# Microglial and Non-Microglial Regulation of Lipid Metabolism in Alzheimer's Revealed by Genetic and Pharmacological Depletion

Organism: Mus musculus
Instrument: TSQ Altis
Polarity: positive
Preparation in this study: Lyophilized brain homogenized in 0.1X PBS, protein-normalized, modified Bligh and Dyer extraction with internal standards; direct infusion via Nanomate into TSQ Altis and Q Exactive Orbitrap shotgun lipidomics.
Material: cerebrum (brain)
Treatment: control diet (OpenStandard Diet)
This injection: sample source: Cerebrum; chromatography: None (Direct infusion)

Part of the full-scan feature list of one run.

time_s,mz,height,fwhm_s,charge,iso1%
4,605.0,2.0e5,22,-,-
5,536.7,2.1e5,10,-,-
6,636.0,2.2e5,9,-,-
7,565.8,2.1e5,7,-,-
7,727.0,1.8e5,6,-,-
7,852.0,1.7e5,9,-,-
8,576.5,2.1e5,13,-,-
8,597.9,2.0e5,31,-,-
8,535.5,1.8e5,9,-,-
8,938.0,1.7e5,8,-,-
8,539.9,1.6e5,10,-,-
8,582.4,1.5e5,6,-,-
9,525.8,1.7e5,5,-,-
10,718.2,2.1e5,8,-,-
10,866.9,2.0e5,8,-,-
10,625.2,1.9e5,39,-,-
10,858.2,1.7e5,8,-,-
10,925.1,1.4e5,6,-,-
11,512.4,1.5e5,4,-,-
12,566.0,2.0e5,11,-,-
12,577.9,1.8e5,12,-,-
12,872.1,1.8e5,9,-,-
13,596.8,2.2e5,9,-,-
14,859.1,2.2e5,8,-,-
14,521.8,1.8e5,7,-,-
14,563.8,1.4e5,14,-,-
15,951.2,2.2e5,10,-,-
15,553.4,2.1e5,9,-,-
15,595.0,2.1e5,22,-,-
15,537.8,1.9e5,10,-,-
15,600.4,1.9e5,9,-,-
15,556.4,1.7e5,17,-,-
15,578.6,1.5e5,22,-,-
16,572.1,2.2e5,15,-,-
16,713.7,2.2e5,15,-,-
16,569.1,2.1e5,33,-,-
16,665.0,2.0e5,32,-,-
16,606.2,1.9e5,7,-,-
16,638.4,1.8e5,15,-,-
16,922.3,1.8e5,12,-,-
